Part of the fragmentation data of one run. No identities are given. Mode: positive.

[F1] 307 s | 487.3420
81.0701 284
95.0858 539
107.0856 349
109.1014 486
119.0857 308
121.1010 380
123.1168 278
133.1006 345
135.1166 293
159.1165 250
161.0960 240
175.1480 289
289.2159 859
399.3256 494
441.3360 277
451.3202 400
469.3330 999
470.3317 305

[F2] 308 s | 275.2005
67.0548 253
69.0704 247
81.0703 464
83.0495 222
91.0546 264
93.0702 365
95.0858 307
105.0701 481
107.0857 332
109.0650 227
119.0856 392
121.1012 259
131.0855 310
133.1012 536
145.1010 294
147.1167 469
159.1167 269
275.2003 999

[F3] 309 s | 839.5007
118.1366 16
128.8356 16
377.2122 17
395.2324 22
472.2935 19
518.2949 363
519.2999 29
573.3375 87
601.3347 83
627.3889 20
632.3749 184
633.3765 26
645.3956 125
712.4370 68
741.4176 24
811.5067 247
812.5076 36
839.5002 999

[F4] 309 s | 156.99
74.9380 304
78.9975 37
92.9484 100
97.0079 102
106.9921 236
110.0713 26
115.9642 999
125.0025 341
133.9745 240

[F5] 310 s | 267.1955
55.0549 45
67.0548 50
69.0705 72
71.0861 999
81.0341 43
81.0703 87
83.0861 63
91.0540 55
93.0706 56
95.0859 71
99.0808 450
107.0494 75
109.1013 46
133.1013 72
135.0804 46
137.0962 43
149.0960 126
151.1117 186

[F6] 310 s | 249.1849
63.9490 42
67.0547 37
71.0861 999
81.0339 50
81.0704 62
91.0545 46
93.0701 51
95.0858 38
99.0807 627
109.0650 41
133.1011 86
135.0804 40
137.0959 52
149.0958 88
151.1116 264
161.0960 38
167.1066 76
249.1843 102

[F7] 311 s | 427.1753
177.0909 248
187.0752 97
188.0828 85
205.0857 211
307.0965 114
309.1119 226
345.1491 111
349.1060 73
363.1587 999
364.1619 170
365.1744 410
366.1777 75
373.1430 151
381.1694 332
391.1539 637
392.1575 125
409.1644 597
410.1682 104

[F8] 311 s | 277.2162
55.0549 203
67.0548 454
69.0706 242
79.0547 434
81.0703 737
91.0545 204
93.0702 999
95.0859 604
105.0702 222
107.0857 706
109.1014 347
119.0858 254
121.1013 715
133.1014 302
135.1168 798
147.1167 248
149.1324 383
277.2157 251

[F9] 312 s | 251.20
67.0547 910
69.0705 126
71.0860 155
79.0546 138
81.0703 999
93.0702 320
95.0858 625
97.0649 104
107.0858 284
109.1013 282
119.0854 104
121.1011 432
123.1170 177
133.1010 92
135.1166 308
149.0961 136
149.1325 112
163.1115 98

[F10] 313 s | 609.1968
177.0544 655
197.0595 72
375.0855 214
381.0961 77
393.0981 108
403.0822 80
425.1375 123
443.1476 57
453.1323 374
471.1434 999
472.1470 146
481.1276 196
489.1539 420
490.1555 86
499.1377 63
513.1531 55
531.1643 132
549.1714 51

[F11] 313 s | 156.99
74.9380 298
78.9975 35
92.9484 102
97.0079 103
106.9921 222
115.9642 999
125.0025 323
133.9745 228

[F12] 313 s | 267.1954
55.0550 97
67.0549 125
69.0705 96
71.0861 999
81.0340 86
81.0704 165
83.0860 127
91.0548 73
93.0701 120
95.0858 128
99.0808 409
107.0859 90
133.1013 112
135.0804 84
149.0960 96
151.1116 229
167.1063 82
225.1272 77

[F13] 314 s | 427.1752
69.0704 150
81.0702 145
95.0858 265
107.0857 152
109.1013 197
119.0856 158
121.1011 219
147.1165 154
177.0907 247
205.0854 239
309.1106 262
363.1593 999
364.1602 160
365.1746 430
373.1426 193
381.1695 353
391.1530 664
409.1644 691

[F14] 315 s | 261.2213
67.0548 458
79.0547 525
81.0703 787
93.0702 999
95.0859 645
107.0858 882
109.1014 342
119.0856 296
121.1013 869
135.1168 777
145.1011 279
147.1168 303
149.1325 632
161.1323 331
163.1479 513
173.1324 327
243.2106 602
261.2209 729

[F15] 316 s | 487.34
81.0702 251
93.0701 219
95.0859 414
107.0858 316
109.1014 324
119.0857 307
121.1011 283
123.1170 202
133.1009 214
135.1170 221
161.0961 236
189.1638 232
399.3262 714
423.3288 427
441.3382 450
451.3219 213
469.3326 999
470.3346 218

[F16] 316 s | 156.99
74.9380 289
78.9975 36
92.9484 97
97.0079 85
106.9922 188
110.0715 22
115.9642 999
125.0025 297
133.9745 230

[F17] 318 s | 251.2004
67.0548 757
69.0704 193
79.0547 181
81.0339 128
81.0704 999
93.0702 335
95.0858 718
107.0858 270
109.1014 307
121.1011 300
123.1166 181
131.0853 143
135.1167 338
145.1010 157
149.0958 171
159.1164 116
163.1111 151
191.1792 141

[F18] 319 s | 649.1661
64.0433 366
116.1295 30
149.0590 38
165.0542 64
193.0494 999
363.0873 44
381.0963 46
391.0789 34
427.1179 51
441.1273 50
455.1068 43
469.1263 234
487.1375 136
497.1209 39
515.1315 186
529.1465 275
575.1501 32
597.5231 31

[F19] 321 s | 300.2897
56.0501 21
57.0706 130
58.0658 366
69.0704 36
71.0861 108
81.0702 25
85.1017 74
93.0702 24
95.0859 30
102.0550 21
104.0709 638
109.1014 21
121.1011 23
159.1169 21
252.2679 31
264.2684 22
282.2799 52
300.2895 999

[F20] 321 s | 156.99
74.9380 292
78.9975 33
92.9484 99
97.0079 88
106.9921 195
110.0715 23
115.9642 999
125.0025 298
133.9745 223

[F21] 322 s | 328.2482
60.0449 134
67.0548 272
69.0703 350
71.0859 387
74.0605 999
79.0546 107
81.0703 306
83.0858 233
93.0369 210
93.0701 118
95.0860 416
97.1013 258
99.0808 342
107.0856 220
109.1013 316
121.1012 278
135.1165 105
159.1172 128

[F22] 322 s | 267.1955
67.0548 282
69.0704 416
71.0860 140
79.0546 268
81.0703 284
91.0544 354
93.0702 228
95.0858 178
105.0702 173
107.0858 127
109.1015 159
119.0856 999
121.1013 142
133.1011 845
137.0960 181
147.1167 308
161.1324 152
203.1794 459

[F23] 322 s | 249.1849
67.0549 111
69.0706 139
79.0548 112
81.0704 132
91.0546 283
93.0704 139
95.0859 123
105.0702 147
119.0857 999
121.1013 132
133.1012 803
137.0961 198
147.0804 141
147.1168 288
161.1324 118
165.0909 231
203.1794 876
249.1847 116

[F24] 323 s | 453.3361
81.0704 467
95.0859 713
107.0858 857
109.1015 722
119.0858 686
121.1013 999
133.1012 843
135.1170 463
145.1011 517
147.1168 780
159.1169 646
161.1324 671
173.1325 792
175.1482 602
187.1482 722
189.1635 612
201.1637 698
435.3289 369

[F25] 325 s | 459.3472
81.0702 244
95.0860 683
107.0858 327
109.1015 390
111.1172 297
121.1013 428
123.1169 233
133.1014 272
135.1167 259
147.1172 220
173.1325 449
187.1118 254
187.1482 222
195.1743 734
405.3164 533
423.3264 999
424.3281 251
441.3369 395

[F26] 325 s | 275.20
55.0549 165
67.0548 217
69.0704 166
81.0703 341
83.0860 155
91.0546 459
93.0701 227
95.0859 220
105.0702 779
107.0858 246
119.0857 469
131.0855 286
133.1012 999
145.1011 323
147.1167 584
159.1168 209
161.1322 164
275.2003 986

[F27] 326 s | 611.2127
179.0700 230
363.0862 162
381.0971 541
423.1083 224
437.1237 322
441.1166 141
445.1643 155
455.1472 220
473.1604 626
474.1638 128
477.1182 360
487.1740 105
491.1707 308
515.1697 442
516.1754 118
533.1811 999
534.1852 219
551.1920 129

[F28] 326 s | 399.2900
57.0342 724
81.0704 546
85.0652 338
93.0703 284
95.0858 366
107.0857 350
109.1015 366
113.0963 999
121.1013 324
133.1012 372
135.1169 269
145.1012 283
147.1171 304
173.0962 346
175.1116 285
175.1485 268
191.1065 330
363.2679 266

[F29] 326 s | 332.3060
60.0563 999
69.0704 320
72.0562 93
81.0704 551
95.0859 120
137.1324 56
196.1807 250
332.3058 92

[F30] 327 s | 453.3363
81.0703 532
95.0859 927
107.0858 839
109.1014 806
119.0856 766
121.1013 804
123.1170 444
133.1011 658
135.1169 477
145.1010 531
147.1167 638
159.1168 821
161.1322 463
173.1325 469
175.1482 496
187.1481 672
189.1637 838
201.1638 999

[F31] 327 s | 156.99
74.9381 286
78.9975 27
92.9485 104
97.0079 75
106.9922 168
115.9642 999
125.0026 263
133.9746 233

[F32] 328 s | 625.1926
123.0444 314
151.0393 243
165.0549 303
169.0499 593
183.0655 628
193.0499 723
363.0870 233
381.0978 648
391.0817 332
459.1448 270
469.1269 596
487.1398 866
497.1231 276
505.1506 999
515.1348 257
529.1505 292
547.1613 594
565.1718 662

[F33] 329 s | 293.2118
55.0551 352
67.0550 556
79.0550 417
81.0707 771
91.0549 336
93.0706 563
95.0862 746
105.0706 432
107.0862 596
109.1018 423
119.0862 433
121.1017 450
133.1017 456
135.1172 336
137.0965 373
219.1748 999
275.2014 434
293.2116 924

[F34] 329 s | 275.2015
67.0551 271
69.0707 223
81.0707 396
91.0549 518
93.0706 321
95.0862 317
105.0705 825
107.0862 274
119.0861 923
121.1018 206
131.0860 284
133.1017 999
145.1017 325
147.1173 846
159.1174 334
161.1328 260
219.1750 355
275.2014 937

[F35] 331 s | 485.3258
81.0703 223
95.0860 307
107.0857 260
109.1012 307
119.0857 321
121.1013 269
133.1012 287
159.1159 318
173.1323 225
175.1115 324
187.1481 327
215.1430 348
229.1584 824
233.1530 472
449.3060 365
467.3151 999
468.3194 238
485.3288 959

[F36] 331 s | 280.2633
55.0549 255
57.0705 250
67.0548 562
69.0704 538
71.0861 154
81.0703 999
83.0859 480
93.0702 252
95.0858 977
97.1014 290
107.0858 177
109.1014 566
121.1012 245
123.1169 256
133.1010 192
135.1166 156
147.1168 174
245.2263 184

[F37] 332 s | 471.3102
95.0857 136
107.0857 119
109.0650 117
109.1014 144
119.0855 144
121.1011 131
125.0597 130
133.1010 193
145.1008 98
159.1166 129
163.1115 171
175.1114 107
177.1272 181
215.1429 425
229.1585 999
230.1627 131
233.1534 446
247.1684 106

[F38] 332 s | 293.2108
55.0185 955
55.0549 734
67.0549 518
69.0704 453
79.0547 375
81.0703 688
83.0859 328
93.0702 488
95.0495 631
95.0859 587
107.0857 519
109.1015 333
111.0443 327
119.0855 348
125.0962 999
149.0958 355
151.1115 438
293.2102 711

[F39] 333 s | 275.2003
55.0548 384
64.0546 357
67.0548 573
79.0546 477
81.0703 612
91.0544 433
93.0701 503
95.0857 447
105.0701 900
107.0857 563
109.1014 397
119.0855 835
121.1011 358
133.1010 999
147.1166 813
149.0959 813
159.1162 371
275.2001 921

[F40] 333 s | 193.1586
69.0704 353
71.0497 231
81.0703 232
93.0701 335
95.0493 273
95.0858 308
105.0700 162
107.0857 473
109.0649 999
109.1012 236
119.0856 393
123.1170 388
133.1010 360
135.1166 708
137.0960 229
149.1325 167
175.1479 714
193.1585 959

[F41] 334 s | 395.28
57.0705 29
81.0702 23
85.0650 21
95.0860 26
96.0810 21
98.0966 999
99.1000 35
107.0858 25
109.1011 23
119.0854 23
121.1011 27
133.1009 32
159.1168 21
182.1536 171
294.0899 24
311.1167 526
312.1188 54
395.2774 161

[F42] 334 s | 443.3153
95.0859 423
107.0855 330
109.1015 259
121.1013 333
123.1168 342
135.1167 367
147.1167 318
149.1324 279
175.1118 251
231.1743 212
247.1690 310
273.1859 309
323.2378 272
355.2624 369
356.2704 728
379.2996 277
397.3103 999
425.3033 230

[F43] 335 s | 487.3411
93.0701 190
95.0858 461
107.0858 280
109.1011 263
119.0854 201
121.1012 365
123.1167 212
133.1015 269
135.1169 239
147.1166 215
159.1165 188
173.1321 207
175.1482 207
399.3268 464
441.3387 336
451.3205 190
469.3321 999
470.3369 252

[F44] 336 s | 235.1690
57.0705 353
58.0738 17
67.0547 34
81.0703 54
93.0702 29
95.0857 47
107.0857 30
109.1015 32
119.0855 23
121.1011 35
123.0441 26
133.1010 24
179.1063 440
180.1106 34
189.1631 30
217.1950 18
219.1382 18
235.1689 999

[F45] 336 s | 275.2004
55.0551 340
67.0550 492
69.0706 370
79.0548 405
81.0706 583
91.0549 553
93.0704 462
95.0862 435
105.0704 867
107.0860 521
109.1018 398
119.0859 873
133.1015 999
145.1013 386
147.1169 649
149.0964 588
159.1169 375
275.2010 993

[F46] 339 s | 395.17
57.0704 38
69.0704 24
81.0704 28
95.0857 34
98.0967 999
99.0999 35
107.0857 30
109.1013 23
121.1010 23
133.1009 38
145.1011 25
159.1167 23
182.1538 179
311.1168 565
312.1199 58
395.1728 35

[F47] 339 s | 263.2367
57.0705 185
67.0547 600
69.0704 190
81.0703 969
83.0859 192
93.0701 226
95.0858 999
107.0856 178
109.1013 606
119.0855 136
121.1011 206
123.1168 239
133.1010 213
135.1166 141
147.1165 165
161.1324 147
245.2258 234
263.2364 218

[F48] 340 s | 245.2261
67.0548 382
81.0704 607
91.0546 291
93.0702 453
95.0859 621
105.0702 266
107.0858 398
109.1014 296
119.0856 426
121.1013 676
133.1012 769
135.1168 303
147.1168 570
149.1324 299
161.1324 922
163.1479 419
175.1481 493
245.2262 999

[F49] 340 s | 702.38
185.0410 22
347.0941 62
539.3190 999
540.3227 499
541.3257 53
702.3749 602

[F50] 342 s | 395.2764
57.0705 36
81.0705 44
83.0495 23
95.0857 40
96.0811 27
98.0967 999
99.0999 35
109.1013 24
125.0596 22
145.1009 24
147.1167 26
159.1165 27
182.1537 172
183.1576 26
294.0902 30
311.1170 521
312.1199 55
395.2773 94

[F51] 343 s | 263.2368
57.0705 217
67.0548 713
69.0705 237
79.0546 181
81.0703 999
83.0860 221
93.0702 263
95.0858 952
107.0857 289
109.1013 725
119.0857 224
121.1010 280
123.1169 244
133.1011 278
135.1165 158
161.1323 186
245.2264 205
263.2360 201

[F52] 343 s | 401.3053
57.0341 391
81.0703 999
95.0859 627
107.0858 414
109.1012 401
113.0962 588
121.1013 454
133.1010 585
135.1167 608
147.1167 528
157.1011 495
159.1170 397
175.1118 564
175.1485 357
187.1481 310
189.1638 374
383.2958 435
401.3067 766

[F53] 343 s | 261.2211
67.0548 517
79.0547 524
81.0703 752
93.0702 999
95.0858 749
107.0857 822
109.1014 374
119.0856 333
121.1011 997
131.0855 368
135.1167 698
145.1010 405
147.1164 393
149.1323 555
161.1323 446
163.1478 352
243.2106 813
261.2209 728

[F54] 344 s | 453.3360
81.0702 546
93.0704 403
95.0858 999
107.0857 696
109.1013 760
119.0856 933
121.1013 802
123.1169 492
133.1009 567
135.1167 686
147.1166 539
159.1167 412
161.1324 459
173.1325 446
175.1476 717
187.1479 411
189.1633 986
217.1590 415

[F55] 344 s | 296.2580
55.0549 183
57.0705 928
67.0548 437
69.0704 316
71.0860 999
79.0547 166
81.0703 731
83.0859 205
93.0701 269
95.0858 485
97.1013 233
107.0858 190
109.1013 288
121.1012 401
123.1168 252
135.1165 128
141.1272 452
183.1377 328

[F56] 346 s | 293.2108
55.0549 184
67.0549 290
69.0705 224
79.0547 242
81.0704 381
93.0703 239
95.0860 304
105.0702 202
107.0493 215
107.0858 380
109.1016 194
111.0444 270
121.1013 250
123.0807 283
125.0598 999
135.0803 255
149.0962 334
293.2085 289

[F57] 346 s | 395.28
57.0706 23
69.0705 25
81.0704 43
85.0653 28
95.0859 35
96.0812 27
98.0968 999
99.1001 39
109.1015 25
121.1013 25
145.1011 24
159.1163 20
182.1539 174
311.1170 477
312.1211 46
395.2766 283

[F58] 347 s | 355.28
55.0549 226
57.0706 307
67.0548 644
69.0705 518
81.0704 999
83.0860 427
93.0702 406
95.0859 898
97.1014 323
107.0858 347
109.1014 713
119.0856 236
121.1013 479
123.1169 369
133.1012 231
135.1167 302
161.1327 254
163.1482 191

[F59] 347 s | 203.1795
69.0706 127
81.0704 300
84.9601 121
91.0546 118
93.0702 123
95.0859 623
105.0701 618
107.0858 310
109.1014 450
119.0857 345
121.1013 265
123.1171 86
133.1012 426
147.1168 909
148.1200 81
161.1325 269
175.1480 164
203.1794 999

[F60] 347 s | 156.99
74.9381 307
92.9485 104
97.0080 48
106.9923 106
115.9643 999
125.0026 159
133.9747 244

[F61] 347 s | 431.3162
95.0860 667
107.0858 791
109.1013 672
119.0857 548
121.1011 631
133.1014 662
135.1169 637
145.1007 362
147.1167 796
151.1116 353
159.1169 500
163.1116 599
177.1274 706
187.1485 361
195.1378 984
205.1589 999
219.1746 386
231.1742 812

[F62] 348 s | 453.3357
69.0705 434
81.0703 638
83.0859 442
95.0858 999
107.0857 573
109.1013 659
119.0854 484
121.1010 639
123.1167 432
133.1012 593
135.1166 558
147.1164 487
161.1327 373
173.1323 489
175.1482 367
187.1479 378
217.1584 517
453.3355 772

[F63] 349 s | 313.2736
55.0549 85
57.0342 286
57.0706 999
67.0549 183
69.0705 169
71.0861 673
81.0704 291
83.0860 225
85.1016 453
89.0600 59
93.0702 59
95.0859 402
97.1016 112
109.1015 201
121.1012 67
123.1170 69
218.8680 64
313.2732 114

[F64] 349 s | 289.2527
63.9244 138
63.9281 257
81.0704 311
95.0858 458
107.0859 190
109.1014 283
121.1012 172
135.1169 186
139.1118 593
149.1324 159
151.1483 204
153.1273 999
161.1327 163
163.1483 129
175.1480 130
215.1793 132
271.2419 446
289.2523 357

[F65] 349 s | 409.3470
81.0704 266
93.0703 204
95.0859 705
107.0858 480
109.1015 404
119.0857 218
121.1013 477
133.1012 258
135.1169 230
147.1169 264
149.1325 573
163.1481 376
175.1482 364
177.1638 756
187.1481 291
189.1637 296
203.1794 999
205.1587 572

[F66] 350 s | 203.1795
55.0549 70
69.0704 154
81.0704 253
84.9601 74
91.0547 99
93.0704 105
95.0859 504
105.0702 653
107.0858 282
109.1014 422
119.0857 412
121.1013 204
123.1170 98
133.1012 844
147.1168 928
161.1324 359
175.1481 187
203.1794 999

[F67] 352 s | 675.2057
63.9969 104
72.9570 6
76.8965 7
252.9743 7
519.1245 8
615.1858 39
635.2936 8
675.2050 999

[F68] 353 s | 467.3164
95.0860 84
109.1014 118
119.0858 49
121.0651 104
121.1016 76
125.0600 156
133.1013 135
139.0754 270
147.1170 52
161.1325 48
175.1121 49
187.1483 85
189.1275 176
189.1639 81
193.1591 47
215.1432 316
233.1537 999
234.1575 104

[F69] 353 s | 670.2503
119.0492 157
125.0960 105
179.0706 222
363.0856 97
381.0962 611
423.1041 137
437.1235 234
445.1642 107
455.1465 262
473.1601 999
474.1620 176
487.1751 102
491.1718 204
505.1840 128
515.1713 314
533.1812 709
534.1864 116
551.1937 283

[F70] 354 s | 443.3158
69.0705 423
81.0704 461
95.0858 949
107.0858 579
109.1012 739
119.0857 523
121.1014 664
123.1167 995
133.1012 511
135.1167 548
147.1168 490
152.0703 495
175.1481 454
177.1270 529
189.1636 413
231.1742 584
379.2990 391
397.3099 999

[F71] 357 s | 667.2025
165.0546 182
179.0340 164
193.0495 999
211.0602 193
363.0851 110
381.0964 380
391.0803 135
419.0759 98
441.1339 121
451.0999 115
469.1273 400
487.1390 380
497.1227 249
515.1357 157
529.1496 249
547.1600 319
557.1431 131
589.1700 146

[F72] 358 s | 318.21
60.0450 179
70.0656 85
81.0703 104
88.0760 586
95.0857 252
106.0864 830
107.0908 160
109.1012 206
116.9718 93
119.0855 95
121.1011 224
123.1163 152
133.1011 87
135.1164 94
147.0801 108
253.1942 99
256.2348 174
318.2112 999

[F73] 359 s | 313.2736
55.0550 79
57.0342 303
57.0706 999
58.0740 31
60.0452 46
67.0549 149
69.0705 179
71.0862 751
81.0704 239
83.0860 209
85.1017 441
89.0602 71
95.0859 381
97.1016 111
103.0757 62
109.1015 178
123.1171 59
313.2741 136

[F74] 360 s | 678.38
185.0420 21
347.0950 59
515.3193 999
516.3228 442
517.3242 44
678.3751 622

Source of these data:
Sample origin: Euphorbiaceae
MS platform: Q-Exactive Plus
Preparation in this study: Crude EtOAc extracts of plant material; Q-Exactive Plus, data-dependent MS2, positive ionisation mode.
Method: Q-Exactive Plus, ddMS2, positive mode
Extract: ethyl acetate
Material: plant crude extract
Setting: New Caledonia
Title: New Caledonian Euphorbiaceae part1
Accession: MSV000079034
